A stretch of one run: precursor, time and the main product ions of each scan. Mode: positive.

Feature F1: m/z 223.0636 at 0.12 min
{58.0541, 0.167}
{78.1096, 0.202}
{82.1044, 0.195}
{192.9660, 0.208}
{206.7925, 0.182}
{209.0130, 1.000}
{213.0388, 0.172}

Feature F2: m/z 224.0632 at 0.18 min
{51.9711, 0.374}
{55.9961, 0.374}
{86.8859, 0.298}
{159.9203, 0.383}
{195.0236, 0.360}
{209.0031, 0.367}
{209.0129, 1.000}

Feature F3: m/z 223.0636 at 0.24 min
{55.0103, 0.270}
{69.9487, 0.210}
{76.0341, 0.259}
{153.1831, 0.253}
{209.0135, 1.000}

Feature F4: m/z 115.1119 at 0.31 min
{76.9718, 0.046}
{81.0008, 0.085}
{87.9655, 0.053}
{90.9482, 0.116}
{91.0576, 1.000}
{95.0166, 0.106}

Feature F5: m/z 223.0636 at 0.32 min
{62.8869, 0.159}
{79.9775, 0.152}
{125.0138, 0.158}
{130.0542, 0.152}
{132.9595, 0.188}
{202.1740, 0.186}
{209.0133, 1.000}

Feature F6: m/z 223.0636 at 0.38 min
{68.9722, 0.587}
{83.0331, 0.566}
{98.9833, 0.592}
{105.0582, 0.551}
{158.8608, 0.572}
{209.0126, 1.000}

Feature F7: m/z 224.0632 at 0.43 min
{63.9157, 0.838}
{71.0146, 0.862}
{102.9852, 0.917}
{210.0139, 1.000}
{211.7745, 0.999}

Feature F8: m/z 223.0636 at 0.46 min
{68.9385, 0.276}
{91.0580, 0.355}
{97.0549, 0.334}
{195.0512, 0.301}
{209.0132, 1.000}

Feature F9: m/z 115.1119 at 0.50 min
{81.0008, 0.097}
{90.9484, 0.206}
{91.0576, 1.000}
{96.9959, 0.197}
{108.9589, 0.071}

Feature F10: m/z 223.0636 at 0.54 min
{82.0770, 0.269}
{84.9576, 0.273}
{84.9603, 0.872}
{134.1627, 0.261}
{167.8738, 0.251}
{209.0130, 1.000}

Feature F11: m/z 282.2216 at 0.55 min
{51.9744, 0.058}
{83.9443, 0.057}
{84.9604, 0.089}
{124.0330, 0.067}
{134.0967, 0.450}
{211.1371, 0.100}
{282.2218, 1.000}

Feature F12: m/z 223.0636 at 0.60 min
{58.1298, 0.196}
{69.6885, 0.190}
{69.9794, 0.225}
{75.2498, 0.195}
{92.6550, 0.216}
{112.2572, 0.184}
{126.7774, 0.197}
{137.5744, 0.184}
{138.2028, 0.187}
{146.6631, 0.220}
{173.5189, 0.454}
{195.1489, 0.203}
{209.0132, 1.000}

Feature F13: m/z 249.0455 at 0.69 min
{86.0025, 0.120}
{101.0089, 0.313}
{119.0195, 0.469}
{129.0033, 1.000}
{143.0201, 0.864}
{146.1127, 0.121}
{147.0150, 0.888}
{155.0202, 0.238}
{161.0303, 0.269}
{167.0827, 0.120}

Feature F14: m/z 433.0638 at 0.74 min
{63.9201, 0.061}
{132.9591, 0.113}
{146.9706, 0.066}
{150.0566, 0.056}
{188.9854, 0.100}
{237.0078, 0.236}
{255.0161, 1.000}
{297.0281, 0.135}
{312.0155, 0.064}
{325.0226, 0.207}

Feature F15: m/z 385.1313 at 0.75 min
{55.0266, 0.080}
{75.9219, 0.081}
{133.1684, 0.085}
{148.1036, 0.098}
{174.9697, 0.090}
{177.1785, 0.080}
{178.8747, 0.082}
{194.8053, 0.085}
{203.0540, 0.162}
{205.0683, 1.000}
{234.9918, 0.115}
{314.1223, 0.094}

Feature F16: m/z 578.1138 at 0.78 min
{173.9621, 0.051}
{185.9622, 0.036}
{186.9700, 0.037}
{199.9782, 0.032}
{203.9715, 0.207}
{215.9733, 0.086}
{233.9835, 0.074}
{275.9953, 0.158}
{277.0027, 0.093}
{278.0099, 0.095}
{296.0191, 1.000}
{297.0270, 0.046}
{336.0170, 0.027}
{379.0315, 0.023}

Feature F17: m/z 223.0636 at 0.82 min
{87.1106, 0.445}
{105.9795, 0.521}
{106.9472, 0.530}
{136.1131, 0.462}
{156.9109, 0.411}
{209.0134, 1.000}

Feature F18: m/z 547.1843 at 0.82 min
{62.8924, 0.063}
{75.9126, 0.056}
{121.1649, 0.068}
{132.1154, 0.055}
{183.9263, 0.062}
{205.0695, 0.215}
{256.2501, 0.062}
{269.9171, 0.066}
{277.0023, 0.064}
{281.9229, 0.057}
{339.1508, 0.062}
{347.6760, 0.059}
{365.1059, 1.000}
{366.1118, 0.078}

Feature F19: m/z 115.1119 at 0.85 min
{81.0010, 0.069}
{90.9483, 0.110}
{91.0581, 1.000}
{92.0576, 0.054}
{96.9958, 0.114}
{108.9590, 0.087}
{111.0771, 0.063}

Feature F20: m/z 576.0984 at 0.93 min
{51.9649, 0.045}
{110.1295, 0.043}
{153.1490, 0.053}
{173.9622, 0.085}
{215.9728, 0.074}
{218.7642, 0.046}
{233.9831, 0.182}
{239.9729, 0.053}
{242.8536, 0.048}
{275.9926, 1.000}
{277.0021, 0.229}
{294.0059, 0.277}
{306.0049, 0.052}

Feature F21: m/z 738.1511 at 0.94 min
{169.9671, 0.026}
{173.9619, 0.051}
{199.9775, 0.026}
{203.9723, 0.037}
{215.9731, 0.076}
{227.9732, 0.083}
{233.9825, 0.134}
{234.9919, 0.025}
{275.0062, 0.025}
{275.9928, 1.000}
{277.0004, 0.273}
{294.0032, 0.273}
{306.0060, 0.122}
{307.0134, 0.040}

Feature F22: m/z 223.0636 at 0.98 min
{92.7705, 0.186}
{99.7264, 0.165}
{123.7264, 0.173}
{128.5783, 0.190}
{132.3372, 0.207}
{150.0635, 0.176}
{169.3133, 0.166}
{173.5170, 0.199}
{173.5244, 1.000}
{209.0126, 0.608}

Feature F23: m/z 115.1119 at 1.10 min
{81.0007, 0.107}
{90.9483, 0.213}
{91.0577, 1.000}
{92.0577, 0.077}
{95.0164, 0.080}
{96.9957, 0.170}
{108.9588, 0.063}

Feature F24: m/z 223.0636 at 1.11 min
{91.0479, 0.251}
{114.0108, 0.222}
{152.0894, 0.228}
{194.1406, 0.204}
{209.0130, 1.000}

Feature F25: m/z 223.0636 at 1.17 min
{55.0065, 0.202}
{101.0047, 0.256}
{142.8168, 0.255}
{155.8519, 0.223}
{209.0137, 1.000}

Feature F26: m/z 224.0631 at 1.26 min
{104.9855, 0.624}
{117.1226, 0.559}
{122.0577, 0.566}
{209.0129, 1.000}
{210.0123, 0.572}

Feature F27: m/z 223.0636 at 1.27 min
{56.0535, 0.574}
{77.9146, 0.632}
{79.0440, 0.537}
{91.0581, 1.000}
{112.0044, 0.699}
{154.1070, 0.590}
{180.1919, 0.564}
{186.8079, 0.583}

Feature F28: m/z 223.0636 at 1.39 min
{65.0407, 0.664}
{91.0579, 1.000}
{108.0648, 0.590}
{111.9808, 0.619}

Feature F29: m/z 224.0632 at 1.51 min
{52.7957, 0.119}
{55.6982, 0.128}
{55.9403, 0.105}
{63.6737, 0.113}
{67.3670, 0.106}
{68.5471, 0.108}
{83.3347, 0.124}
{93.5007, 0.120}
{160.9276, 0.119}
{166.6439, 0.127}
{173.5242, 1.000}
{185.5343, 0.109}
{209.0132, 0.215}

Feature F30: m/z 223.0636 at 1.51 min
{54.5359, 0.152}
{61.5126, 0.169}
{78.6873, 0.150}
{79.3646, 0.183}
{80.5660, 0.161}
{84.1661, 0.163}
{115.5350, 0.182}
{117.8694, 0.148}
{123.3485, 0.173}
{125.2570, 0.144}
{146.5809, 0.174}
{149.7345, 0.146}
{170.8308, 0.146}
{173.5220, 1.000}

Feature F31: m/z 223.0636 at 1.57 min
{54.0219, 0.130}
{54.2022, 0.133}
{55.3869, 0.145}
{75.9681, 0.135}
{88.4137, 0.167}
{91.0580, 0.212}
{94.6127, 0.132}
{130.4578, 0.179}
{136.5393, 0.146}
{173.5238, 1.000}
{202.3930, 0.171}

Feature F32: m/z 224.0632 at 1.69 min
{73.1280, 0.134}
{105.2320, 0.131}
{107.5942, 0.117}
{116.5079, 0.121}
{119.1302, 0.131}
{119.1872, 0.145}
{123.4755, 0.129}
{139.3481, 0.143}
{162.7274, 0.130}
{173.5230, 1.000}
{178.8550, 0.134}
{209.0131, 0.191}

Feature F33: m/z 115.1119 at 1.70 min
{90.9483, 0.119}
{91.0577, 1.000}
{92.0579, 0.062}
{93.0373, 0.082}
{95.0166, 0.107}
{96.9959, 0.113}
{108.9590, 0.081}

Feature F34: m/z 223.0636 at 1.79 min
{91.0550, 0.711}
{91.0580, 1.000}
{103.0393, 0.613}
{119.0853, 0.577}
{119.9582, 0.697}
{128.0058, 0.534}

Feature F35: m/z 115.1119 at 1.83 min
{81.0011, 0.085}
{90.9484, 0.114}
{91.0577, 1.000}
{95.0166, 0.083}
{96.9959, 0.227}

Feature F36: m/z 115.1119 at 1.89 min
{71.0094, 0.035}
{81.0010, 0.073}
{90.9483, 0.142}
{91.0582, 1.000}
{93.0374, 0.054}
{95.0167, 0.060}
{96.9960, 0.184}
{108.9591, 0.147}

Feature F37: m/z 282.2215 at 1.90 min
{126.8906, 0.057}
{134.0976, 0.377}
{187.0542, 0.080}
{211.1366, 0.086}
{282.2218, 1.000}

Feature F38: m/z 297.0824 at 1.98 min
{83.9960, 0.051}
{84.9905, 0.061}
{85.0226, 0.057}
{96.0848, 0.052}
{202.9177, 0.055}
{265.0225, 0.066}
{266.9999, 0.374}
{283.0304, 1.000}
{284.0342, 0.070}

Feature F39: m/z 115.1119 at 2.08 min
{63.9973, 0.048}
{67.9275, 0.045}
{80.9985, 0.049}
{81.0008, 0.085}
{90.9485, 0.200}
{91.0582, 1.000}
{95.0167, 0.106}
{96.9958, 0.080}
{108.9590, 0.046}

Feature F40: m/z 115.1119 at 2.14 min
{67.0172, 0.034}
{68.9823, 0.044}
{80.9224, 0.044}
{81.0008, 0.101}
{90.9484, 0.224}
{91.0582, 1.000}
{92.0577, 0.064}
{95.0165, 0.087}
{96.9958, 0.088}
{108.9593, 0.052}

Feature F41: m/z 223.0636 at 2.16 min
{76.9375, 0.182}
{77.9060, 0.162}
{159.8592, 0.189}
{209.0136, 1.000}

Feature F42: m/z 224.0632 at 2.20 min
{56.9448, 0.213}
{90.1084, 0.206}
{91.0582, 0.214}
{166.8190, 0.233}
{209.0136, 1.000}

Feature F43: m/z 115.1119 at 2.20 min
{60.0658, 0.047}
{70.0662, 0.043}
{81.0007, 0.129}
{90.9483, 0.167}
{91.0582, 1.000}
{95.0164, 0.059}
{96.9959, 0.102}
{108.9590, 0.052}

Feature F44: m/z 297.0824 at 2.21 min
{166.1762, 0.061}
{195.8222, 0.070}
{206.0175, 0.069}
{209.1686, 0.054}
{217.8293, 0.072}
{226.2286, 0.057}
{231.8825, 0.061}
{236.2352, 0.064}
{254.3148, 0.061}
{255.2990, 0.057}
{266.9995, 0.583}
{283.0306, 1.000}

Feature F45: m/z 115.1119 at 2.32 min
{52.9833, 0.042}
{67.0769, 0.047}
{81.0009, 0.051}
{90.9485, 0.180}
{91.0582, 1.000}
{92.0577, 0.064}
{95.0167, 0.081}
{96.0216, 0.044}
{96.9957, 0.123}
{108.9286, 0.038}
{108.9589, 0.087}

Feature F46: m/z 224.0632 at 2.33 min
{52.9184, 0.249}
{64.9523, 0.256}
{67.9522, 0.287}
{70.9484, 0.250}
{77.8905, 0.239}
{91.0582, 0.258}
{149.0004, 0.258}
{206.9726, 0.270}
{207.0333, 0.240}
{209.0132, 1.000}
{213.0725, 0.283}

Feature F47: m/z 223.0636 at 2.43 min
{85.0742, 0.125}
{105.9807, 0.154}
{108.0746, 0.111}
{136.0075, 0.124}
{201.0478, 0.141}
{209.0119, 1.000}

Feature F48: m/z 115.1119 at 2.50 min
{70.1022, 0.036}
{71.0945, 0.038}
{72.0438, 0.034}
{81.0009, 0.074}
{90.9485, 0.257}
{91.0582, 1.000}
{93.0373, 0.048}
{95.0167, 0.082}
{96.9961, 0.179}
{108.9589, 0.049}

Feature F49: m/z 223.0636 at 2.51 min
{85.9486, 0.145}
{114.9529, 0.140}
{164.1765, 0.155}
{194.8945, 0.172}
{209.0133, 1.000}

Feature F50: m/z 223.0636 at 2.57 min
{83.8796, 0.255}
{90.1196, 0.266}
{201.9738, 0.255}
{209.0134, 1.000}

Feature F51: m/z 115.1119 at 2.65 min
{81.0007, 0.063}
{90.9486, 0.198}
{91.0582, 1.000}
{93.0373, 0.049}
{95.0166, 0.096}
{95.0926, 0.039}
{96.9960, 0.205}
{108.9589, 0.083}

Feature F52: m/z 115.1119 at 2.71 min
{51.9023, 0.046}
{90.9484, 0.230}
{91.0582, 1.000}
{95.0166, 0.156}
{96.9958, 0.188}
{108.9592, 0.077}

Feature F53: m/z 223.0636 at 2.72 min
{66.9824, 0.204}
{68.9171, 0.139}
{71.0593, 0.162}
{82.0588, 0.146}
{93.9050, 0.166}
{209.0134, 1.000}

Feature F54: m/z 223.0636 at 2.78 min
{70.9394, 0.169}
{101.8541, 0.167}
{127.9064, 0.192}
{183.9403, 0.179}
{192.9659, 0.198}
{209.0131, 1.000}

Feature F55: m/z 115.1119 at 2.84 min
{60.8915, 0.043}
{75.9622, 0.048}
{81.0008, 0.077}
{84.9971, 0.043}
{90.9453, 0.053}
{90.9484, 0.218}
{91.0576, 1.000}
{92.0578, 0.061}
{92.0612, 0.070}
{93.0372, 0.070}
{95.0165, 0.097}
{96.9959, 0.103}
{108.9591, 0.053}

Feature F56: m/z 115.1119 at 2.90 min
{74.9258, 0.044}
{81.0008, 0.076}
{90.9485, 0.216}
{91.0576, 1.000}
{95.0166, 0.087}
{96.9957, 0.144}
{101.0031, 0.045}
{104.0004, 0.050}
{105.0750, 0.039}
{108.9588, 0.078}

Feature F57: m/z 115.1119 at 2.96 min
{81.0008, 0.077}
{90.9485, 0.227}
{91.0582, 1.000}
{95.0168, 0.174}
{96.9960, 0.184}
{108.9589, 0.058}

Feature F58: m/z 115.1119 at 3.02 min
{64.9670, 0.052}
{81.0007, 0.061}
{90.9484, 0.250}
{91.0576, 1.000}
{93.0373, 0.062}
{95.0165, 0.124}
{96.9958, 0.079}
{108.9588, 0.067}

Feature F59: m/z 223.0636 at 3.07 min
{51.0529, 0.282}
{54.9424, 0.261}
{57.9231, 0.314}
{141.8150, 0.316}
{209.0127, 1.000}

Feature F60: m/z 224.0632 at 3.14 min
{61.0352, 0.824}
{91.0583, 0.772}
{108.8730, 0.851}
{209.0128, 1.000}

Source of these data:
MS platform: Thermo Fusion
Material: metabolite standards
Run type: standard
Title: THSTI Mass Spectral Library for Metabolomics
